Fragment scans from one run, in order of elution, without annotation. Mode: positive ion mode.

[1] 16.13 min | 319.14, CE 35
  310.14 ... 8
  302.24 ... 13
  301.16 ... 44
  300.46 ... 11
  299.22 ... 9
  291.30 ... 9
  290.51 ... 9
  289.19 ... 10
  277.11 ... 6
  275.36 ... 12
  274.11 ... 7
  273.12 ... 43
  263.16 ... 7
  259.11 ... 8
  257.25 ... 6
  185.12 ... 10
  157.17 ... 100
  156.48 ... 6

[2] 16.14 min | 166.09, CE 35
  149.03 ... 5
  120.02 ... 100

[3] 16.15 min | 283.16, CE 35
  274.09 ... 12
  269.19 ... 15
  268.28 ... 14
  266.13 ... 17
  265.19 ... 100
  263.28 ... 14
  255.26 ... 17
  253.02 ... 9
  247.38 ... 27
  242.16 ... 13
  241.21 ... 17
  239.28 ... 13
  237.11 ... 22
  212.22 ... 17
  211.20 ... 29
  135.20 ... 22
  134.13 ... 86
  121.11 ... 21

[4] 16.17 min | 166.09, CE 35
  149.07 ... 5
  120.07 ... 100

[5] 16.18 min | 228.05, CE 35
  210.12 ... 13
  209.38 ... 6
  186.98 ... 15
  124.99 ... 100

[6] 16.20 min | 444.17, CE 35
  427.20 ... 17
  426.21 ... 93
  425.40 ... 36
  424.25 ... 49
  423.25 ... 15
  422.22 ... 22
  323.11 ... 16
  306.21 ... 12
  305.22 ... 18
  303.30 ... 5
  244.16 ... 9
  243.12 ... 100
  184.11 ... 16
  166.16 ... 5
  146.05 ... 10

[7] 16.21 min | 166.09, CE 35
  149.01 ... 5
  120.08 ... 100

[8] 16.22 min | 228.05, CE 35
  209.91 ... 16
  186.97 ... 17
  125.02 ... 100

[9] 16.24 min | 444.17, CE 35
  427.24 ... 15
  426.20 ... 84
  425.38 ... 30
  424.24 ... 35
  423.25 ... 13
  422.26 ... 14
  399.25 ... 4
  323.03 ... 13
  306.16 ... 11
  305.21 ... 14
  244.14 ... 9
  243.11 ... 100
  184.18 ... 17
  166.07 ... 7
  146.04 ... 9

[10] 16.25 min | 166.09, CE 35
  148.99 ... 6
  120.10 ... 100

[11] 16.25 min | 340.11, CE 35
  323.05 ... 100
  322.42 ... 12
  305.17 ... 18

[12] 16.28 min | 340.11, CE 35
  322.95 ... 100
  322.34 ... 17
  305.15 ... 19

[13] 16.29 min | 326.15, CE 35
  308.72 ... 53
  248.90 ... 100
  231.15 ... 5

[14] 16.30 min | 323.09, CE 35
  305.16 ... 100

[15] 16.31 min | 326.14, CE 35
  308.80 ... 61
  307.17 ... 4
  248.95 ... 100

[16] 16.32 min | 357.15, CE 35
  340.09 ... 13
  339.02 ... 100
  336.88 ... 55
  336.19 ... 10
  322.10 ... 17
  321.09 ... 17
  251.20 ... 11
  250.53 ... 6
  248.92 ... 39
  233.20 ... 6
  231.05 ... 26

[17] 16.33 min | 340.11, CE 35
  322.96 ... 100
  322.34 ... 21
  305.16 ... 18

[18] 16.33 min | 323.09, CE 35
  305.15 ... 100

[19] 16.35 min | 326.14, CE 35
  308.76 ... 62
  248.94 ... 100

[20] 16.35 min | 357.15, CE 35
  339.99 ... 12
  338.94 ... 100
  336.86 ... 64
  336.13 ... 7
  322.11 ... 9
  321.09 ... 16
  312.15 ... 5
  251.14 ... 15
  250.53 ... 4
  248.97 ... 41
  233.02 ... 8
  231.08 ... 25
  230.23 ... 5
  105.12 ... 5

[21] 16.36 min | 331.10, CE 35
  314.52 ... 7
  313.09 ... 15
  287.17 ... 100
  271.10 ... 44
  269.24 ... 6
  245.11 ... 23
  229.18 ... 13
  227.18 ... 65
  184.01 ... 5

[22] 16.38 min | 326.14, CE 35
  308.77 ... 59
  307.23 ... 4
  248.97 ... 100

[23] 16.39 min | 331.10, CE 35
  314.67 ... 4
  313.30 ... 21
  312.53 ... 5
  287.17 ... 100
  271.10 ... 48
  269.17 ... 6
  245.24 ... 21
  229.20 ... 8
  227.06 ... 66
  184.02 ... 5

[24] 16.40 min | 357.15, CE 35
  348.28 ... 8
  347.40 ... 6
  342.17 ... 5
  341.28 ... 5
  339.98 ... 22
  339.13 ... 100
  338.44 ... 15
  336.81 ... 49
  335.00 ... 9
  326.87 ... 5
  322.08 ... 8
  320.96 ... 13
  312.16 ... 7
  311.45 ... 14
  250.80 ... 15
  249.00 ... 28
  231.04 ... 22
  181.14 ... 41

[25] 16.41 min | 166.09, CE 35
  149.12 ... 5
  120.00 ... 100

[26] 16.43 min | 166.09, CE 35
  149.03 ... 6
  120.06 ... 100

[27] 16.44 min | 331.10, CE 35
  322.16 ... 12
  316.58 ... 10
  315.20 ... 17
  314.23 ... 15
  313.06 ... 69
  311.19 ... 23
  301.12 ... 10
  295.28 ... 9
  287.23 ... 100
  286.39 ... 11
  285.13 ... 12
  271.16 ... 50
  269.13 ... 10
  245.23 ... 27
  227.17 ... 63
  187.04 ... 10
  184.17 ... 12
  127.15 ... 7

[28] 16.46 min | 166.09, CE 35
  149.00 ... 5
  120.06 ... 100

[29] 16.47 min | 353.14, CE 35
  335.07 ... 93
  334.45 ... 8
  333.22 ... 6
  330.02 ... 29
  329.07 ... 100
  316.95 ... 34
  316.30 ... 5
  314.99 ... 7
  312.27 ... 24
  311.19 ... 79
  309.17 ... 10
  308.37 ... 8
  307.08 ... 11
  299.06 ... 8
  293.11 ... 6
  266.74 ... 9
  249.00 ... 49
  177.16 ... 6

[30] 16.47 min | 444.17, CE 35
  426.17 ... 100
  306.25 ... 10
  305.24 ... 7
  243.10 ... 66
  184.17 ... 7
  146.04 ... 8

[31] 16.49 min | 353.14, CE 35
  345.68 ... 17
  344.59 ... 7
  336.13 ... 9
  335.08 ... 100
  334.46 ... 42
  332.13 ... 7
  330.05 ... 27
  329.06 ... 63
  317.04 ... 54
  316.33 ... 10
  312.26 ... 14
  311.23 ... 55
  308.19 ... 8
  307.30 ... 9
  299.15 ... 9
  267.13 ... 15
  248.98 ... 76
  220.28 ... 8

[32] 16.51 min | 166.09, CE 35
  149.05 ... 6
  120.05 ... 100

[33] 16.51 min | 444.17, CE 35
  426.15 ... 100
  306.21 ... 7
  305.03 ... 7
  243.14 ... 62
  184.10 ... 6
  146.09 ... 7

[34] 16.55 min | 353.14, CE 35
  337.57 ... 5
  336.42 ... 12
  335.06 ... 73
  333.25 ... 9
  331.08 ... 9
  330.05 ... 36
  329.05 ... 100
  317.04 ... 20
  315.41 ... 8
  314.67 ... 20
  312.26 ... 27
  311.26 ... 85
  309.19 ... 9
  307.14 ... 10
  267.17 ... 5
  249.18 ... 15
  231.10 ... 5
  177.23 ... 4

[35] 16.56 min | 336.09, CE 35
  318.89 ... 100

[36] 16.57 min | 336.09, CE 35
  318.95 ... 100

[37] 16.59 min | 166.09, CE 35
  149.13 ... 6
  120.01 ... 100

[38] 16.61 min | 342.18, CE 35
  324.76 ... 100
  323.42 ... 12
  179.32 ... 5
  162.94 ... 76
  117.01 ... 17

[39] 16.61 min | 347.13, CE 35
  329.20 ... 7
  301.20 ... 100
  285.18 ... 26
  203.18 ... 12
  185.10 ... 21

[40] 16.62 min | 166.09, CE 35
  149.14 ... 6
  148.05 ... 5
  120.03 ... 100

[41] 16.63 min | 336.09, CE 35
  319.02 ... 100
  318.31 ... 28
  215.14 ... 6

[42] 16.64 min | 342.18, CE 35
  324.75 ... 100
  323.45 ... 11
  163.01 ... 79
  117.04 ... 17

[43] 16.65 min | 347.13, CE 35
  329.13 ... 7
  301.18 ... 100
  285.17 ... 23
  203.07 ... 12
  185.12 ... 20

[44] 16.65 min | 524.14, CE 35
  392.18 ... 100

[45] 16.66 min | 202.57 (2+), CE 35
  190.91 ... 77
  182.04 ... 100

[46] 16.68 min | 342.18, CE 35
  324.80 ... 100
  323.98 ... 6
  323.37 ... 6
  162.93 ... 73
  117.01 ... 16

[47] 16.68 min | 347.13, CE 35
  329.14 ... 7
  301.21 ... 100
  285.20 ... 25
  203.14 ... 13
  185.06 ... 18

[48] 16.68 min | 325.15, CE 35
  308.30 ... 6
  307.23 ... 97
  306.37 ... 17
  305.09 ... 52
  282.19 ... 6
  279.14 ... 9
  278.46 ... 5
  162.99 ... 100
  116.99 ... 62

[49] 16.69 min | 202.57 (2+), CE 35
  190.87 ... 75
  182.05 ... 100

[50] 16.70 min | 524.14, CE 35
  392.19 ... 100

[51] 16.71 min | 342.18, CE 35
  324.75 ... 100
  323.37 ... 16
  179.05 ... 5
  162.94 ... 73
  117.10 ... 16

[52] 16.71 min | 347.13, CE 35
  329.33 ... 7
  301.19 ... 100
  285.17 ... 24
  203.17 ... 12
  185.11 ... 18

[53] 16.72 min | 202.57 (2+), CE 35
  190.77 ... 81
  184.05 ... 4
  182.06 ... 100

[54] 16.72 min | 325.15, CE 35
  307.17 ... 100
  305.17 ... 65
  279.16 ... 4
  162.97 ... 16
  117.10 ... 9

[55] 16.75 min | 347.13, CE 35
  329.30 ... 10
  327.22 ... 6
  301.17 ... 100
  285.25 ... 27
  203.16 ... 11
  185.08 ... 20

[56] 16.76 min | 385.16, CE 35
  368.19 ... 8
  367.01 ... 100
  365.20 ... 33
  353.20 ... 40
  350.23 ... 7
  349.13 ... 14
  348.16 ... 5
  347.18 ... 5
  341.28 ... 5
  336.22 ... 4
  323.08 ... 7
  212.19 ... 9
  186.99 ... 8
  174.19 ... 6
  137.05 ... 13

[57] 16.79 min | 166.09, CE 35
  149.12 ... 5
  120.04 ... 100

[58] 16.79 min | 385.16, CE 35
  368.28 ... 14
  367.18 ... 100
  366.53 ... 17
  365.21 ... 93
  353.15 ... 99
  352.55 ... 8
  350.17 ... 18
  349.08 ... 10
  348.16 ... 11
  347.22 ... 6
  345.27 ... 8
  341.31 ... 7
  336.29 ... 7
  335.28 ... 7
  212.15 ... 20
  210.07 ... 8
  174.08 ... 12
  137.13 ... 9

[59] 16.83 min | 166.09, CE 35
  149.04 ... 6
  124.04 ... 5
  120.03 ... 100

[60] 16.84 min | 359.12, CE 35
  341.14 ... 100
  339.21 ... 33
  225.18 ... 6

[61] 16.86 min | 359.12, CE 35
  341.17 ... 100
  339.23 ... 35
  225.19 ... 5

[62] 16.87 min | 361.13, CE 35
  344.14 ... 4
  343.19 ... 96
  342.39 ... 18
  341.18 ... 100
  227.09 ... 9

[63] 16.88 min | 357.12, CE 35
  339.19 ... 100
  337.23 ... 13
  223.11 ... 5

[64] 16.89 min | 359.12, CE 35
  342.19 ... 6
  341.17 ... 100
  339.21 ... 41
  225.16 ... 5

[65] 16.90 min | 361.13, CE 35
  344.20 ... 7
  343.28 ... 68
  342.52 ... 13
  341.17 ... 100
  227.09 ... 6

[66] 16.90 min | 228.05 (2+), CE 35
  210.06 ... 100
  182.07 ... 7

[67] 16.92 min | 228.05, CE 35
  211.03 ... 10
  210.05 ... 100
  186.97 ... 8
  182.05 ... 7

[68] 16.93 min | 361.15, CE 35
  344.17 ... 12
  343.22 ... 40
  342.51 ... 5
  341.17 ... 100
  317.16 ... 7

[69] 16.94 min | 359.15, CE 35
  342.15 ... 12
  341.19 ... 100
  339.20 ... 60

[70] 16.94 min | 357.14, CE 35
  340.10 ... 14
  339.17 ... 100
  337.25 ... 21
  181.07 ... 16

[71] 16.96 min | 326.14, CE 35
  305.16 ... 10
  292.06 ... 5
  291.00 ... 100
  290.39 ... 14
  273.09 ... 18
  248.97 ... 14
  230.98 ... 21

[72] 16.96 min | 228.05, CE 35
  210.04 ... 100
  186.94 ... 5
  182.04 ... 6

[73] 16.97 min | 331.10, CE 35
  287.22 ... 100
  271.17 ... 6
  245.17 ... 6
  227.23 ... 4

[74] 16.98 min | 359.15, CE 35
  342.14 ... 18
  341.15 ... 100
  339.16 ... 65

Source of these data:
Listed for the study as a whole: Medicago truncatula, blank sample
Acquired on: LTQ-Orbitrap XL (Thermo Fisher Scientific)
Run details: organism: Medicago truncatula; cultivar: Jemalong A17; tissue: shoot
Dataset: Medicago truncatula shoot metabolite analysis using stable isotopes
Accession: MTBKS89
